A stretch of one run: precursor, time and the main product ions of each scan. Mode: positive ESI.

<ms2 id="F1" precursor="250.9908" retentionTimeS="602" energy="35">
<mz_array>235.0286 232.9918 174.0782 205.0007 222.9581 207.0564 243.0695 136.0187 180.0571 210.0924</mz_array>
<intensity_array>100.00 89.26 15.16 12.61 11.37 10.10 9.41 9.20 7.64 5.16</intensity_array>
</ms2>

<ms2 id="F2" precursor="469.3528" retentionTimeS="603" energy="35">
<mz_array>450.8185 422.7953 452.9952 451.9137 379.3485 446.2782 370.6573 410.0310 332.7666 424.0769</mz_array>
<intensity_array>100.00 63.82 57.42 37.74 35.82 34.64 25.05 20.61 20.07 19.53</intensity_array>
</ms2>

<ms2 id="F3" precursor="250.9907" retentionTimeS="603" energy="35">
<mz_array>234.9645 232.9316 204.9538 174.0631 242.9497 222.9976 180.1498 207.0673 173.0603 209.1215</mz_array>
<intensity_array>100.00 72.90 14.65 12.60 12.48 12.08 9.17 9.11 5.82 5.50</intensity_array>
</ms2>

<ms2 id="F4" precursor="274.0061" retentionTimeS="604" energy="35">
<mz_array>184.1054 256.2476 166.1736 232.9758 229.9662 189.0588 246.1406 231.9130 224.2101 227.9366</mz_array>
<intensity_array>100.00 19.82 11.21 10.47 6.54 5.22 4.62 4.47 4.30 4.15</intensity_array>
</ms2>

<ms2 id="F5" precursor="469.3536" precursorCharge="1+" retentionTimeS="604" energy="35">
<mz_array>453.3643 450.9806 427.8948 422.9045 424.8575 423.8463 353.0497 379.1085 360.8907 411.1977</mz_array>
<intensity_array>100.00 67.29 57.67 55.08 49.90 45.97 31.49 30.22 29.54 28.61</intensity_array>
</ms2>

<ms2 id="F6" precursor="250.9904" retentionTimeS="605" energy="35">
<mz_array>235.0384 233.0837 174.1310 180.1522 222.9996 205.0811 136.1728 243.1008 207.1711 209.9638</mz_array>
<intensity_array>100.00 61.72 15.26 13.59 13.17 12.44 11.32 7.94 7.18 5.80</intensity_array>
</ms2>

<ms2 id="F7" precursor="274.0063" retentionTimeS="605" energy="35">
<mz_array>184.1298 256.0514 255.2229 232.9982 229.8282 189.1348 166.1712 265.1859 187.0216 201.1249</mz_array>
<intensity_array>100.00 26.10 16.21 14.34 13.94 12.54 9.59 7.92 7.56 7.00</intensity_array>
</ms2>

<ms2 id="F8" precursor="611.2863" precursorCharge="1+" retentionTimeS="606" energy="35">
<mz_array>449.2309 398.2685 397.2513 450.2266 448.2104 578.2633 399.2170 195.1426 579.2889 437.1777</mz_array>
<intensity_array>100.00 95.61 40.14 36.89 35.25 25.07 21.51 14.18 14.15 13.99</intensity_array>
</ms2>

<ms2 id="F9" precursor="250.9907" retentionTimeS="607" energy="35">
<mz_array>234.9644 232.8965 222.9539 174.1330 136.1277 205.0126 243.2577 207.0711 173.1844 180.1973</mz_array>
<intensity_array>100.00 75.15 12.34 12.16 11.99 9.26 8.59 6.84 5.74 5.06</intensity_array>
</ms2>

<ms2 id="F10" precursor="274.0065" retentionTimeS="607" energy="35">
<mz_array>184.1832 233.0439 186.9634 189.0035 256.1490 255.3032 230.0424 166.0216 232.0206 187.9846</mz_array>
<intensity_array>100.00 50.63 31.05 29.57 29.13 21.33 18.66 14.45 12.70 11.35</intensity_array>
</ms2>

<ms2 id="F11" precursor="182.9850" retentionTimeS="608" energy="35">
<mz_array>142.0042 165.0422 166.0926</mz_array>
<intensity_array>100.00 15.10 10.09</intensity_array>
</ms2>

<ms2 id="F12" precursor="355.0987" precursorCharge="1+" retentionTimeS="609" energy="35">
<mz_array>178.0424</mz_array>
<intensity_array>100.00</intensity_array>
</ms2>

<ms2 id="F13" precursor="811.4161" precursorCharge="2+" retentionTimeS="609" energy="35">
<mz_array>736.5751 680.0720 737.5028 788.1293 1164.5316 666.0375 1165.5511 723.0481 681.0649 793.1008</mz_array>
<intensity_array>100.00 46.39 20.12 18.07 15.19 13.02 10.69 9.55 8.45 8.22</intensity_array>
</ms2>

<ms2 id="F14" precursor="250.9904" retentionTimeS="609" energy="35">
<mz_array>234.9837 232.9992 222.9701 206.9521 180.0776 243.0201 204.9532 208.9063 209.8980</mz_array>
<intensity_array>100.00 48.49 17.41 14.15 11.33 7.93 7.56 6.39 4.37</intensity_array>
</ms2>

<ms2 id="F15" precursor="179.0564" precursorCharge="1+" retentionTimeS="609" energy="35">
<mz_array>88.0920 89.0715 161.0749 115.1261</mz_array>
<intensity_array>100.00 96.34 61.87 9.16</intensity_array>
</ms2>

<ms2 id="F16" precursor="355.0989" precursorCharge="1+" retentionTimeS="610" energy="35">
<mz_array>178.0177</mz_array>
<intensity_array>100.00</intensity_array>
</ms2>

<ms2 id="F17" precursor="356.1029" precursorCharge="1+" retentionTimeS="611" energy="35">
<mz_array>179.0528 178.0294 266.9597 268.1030</mz_array>
<intensity_array>100.00 96.53 5.71 4.56</intensity_array>
</ms2>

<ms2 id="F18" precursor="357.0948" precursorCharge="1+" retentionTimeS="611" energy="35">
<mz_array>178.0634 180.0739 179.1448 268.9931 160.1122</mz_array>
<intensity_array>100.00 98.19 13.00 8.50 4.76</intensity_array>
</ms2>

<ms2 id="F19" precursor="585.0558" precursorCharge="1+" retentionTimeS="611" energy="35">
<mz_array>407.8919 373.0104 318.0138 275.0014 523.1983</mz_array>
<intensity_array>100.00 6.98 6.52 4.55 4.30</intensity_array>
</ms2>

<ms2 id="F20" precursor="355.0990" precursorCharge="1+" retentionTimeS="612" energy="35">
<mz_array>178.0540</mz_array>
<intensity_array>100.00</intensity_array>
</ms2>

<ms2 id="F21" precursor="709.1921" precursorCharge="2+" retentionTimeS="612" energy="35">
<mz_array>531.8077 690.8922 692.3986 575.9041 532.9545 619.0916 514.9299 556.9120 706.2726 487.2682</mz_array>
<intensity_array>100.00 26.10 13.46 13.18 12.34 9.94 8.08 8.01 6.31 4.38</intensity_array>
</ms2>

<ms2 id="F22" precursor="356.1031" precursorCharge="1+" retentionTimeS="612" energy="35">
<mz_array>178.0986 179.1112 267.0698</mz_array>
<intensity_array>100.00 92.09 6.96</intensity_array>
</ms2>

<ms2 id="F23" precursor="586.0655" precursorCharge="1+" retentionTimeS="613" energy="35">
<mz_array>409.0078 407.9125 318.9326 567.8530 317.8479</mz_array>
<intensity_array>100.00 33.13 14.44 5.30 5.17</intensity_array>
</ms2>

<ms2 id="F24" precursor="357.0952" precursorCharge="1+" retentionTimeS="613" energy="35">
<mz_array>178.0594 180.1346 179.0851</mz_array>
<intensity_array>100.00 92.19 9.95</intensity_array>
</ms2>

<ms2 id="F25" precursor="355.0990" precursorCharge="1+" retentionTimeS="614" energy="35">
<mz_array>178.0082</mz_array>
<intensity_array>100.00</intensity_array>
</ms2>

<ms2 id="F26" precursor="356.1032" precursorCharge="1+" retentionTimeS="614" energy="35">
<mz_array>178.0462 179.1299 267.0454 268.0842 285.0181</mz_array>
<intensity_array>100.00 36.04 15.30 4.95 4.34</intensity_array>
</ms2>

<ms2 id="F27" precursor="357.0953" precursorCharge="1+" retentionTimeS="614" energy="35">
<mz_array>178.0383 180.0712 179.1095 160.1523</mz_array>
<intensity_array>100.00 69.53 19.87 4.75</intensity_array>
</ms2>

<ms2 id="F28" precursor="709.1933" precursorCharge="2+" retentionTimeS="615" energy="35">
<mz_array>554.3740 576.0103 346.5063 251.1149 530.4103 547.3074 663.3698 487.3854 690.7287 532.7934</mz_array>
<intensity_array>100.00 96.48 87.55 86.62 79.79 62.30 59.42 58.94 58.50 45.70</intensity_array>
</ms2>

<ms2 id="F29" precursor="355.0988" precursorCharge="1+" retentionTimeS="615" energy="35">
<mz_array>178.0024 267.1412 160.1221</mz_array>
<intensity_array>100.00 11.70 4.31</intensity_array>
</ms2>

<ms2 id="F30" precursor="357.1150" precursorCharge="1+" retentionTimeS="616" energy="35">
<mz_array>269.1537 178.0359 180.1509 341.0804 312.0656 339.3104 266.9562 311.0618 287.0906 283.2296</mz_array>
<intensity_array>100.00 60.99 48.22 42.21 40.65 33.79 29.30 22.03 19.37 12.37</intensity_array>
</ms2>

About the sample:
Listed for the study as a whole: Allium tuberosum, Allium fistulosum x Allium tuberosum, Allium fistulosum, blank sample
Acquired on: LTQ-FT (Thermo Fisher Scientific)
Run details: organism: Allium fistulosum; cultivar: Nissatonegi; tissue: leaf
Data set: Comaparaive metabolite analysis of three Allium species
Accession: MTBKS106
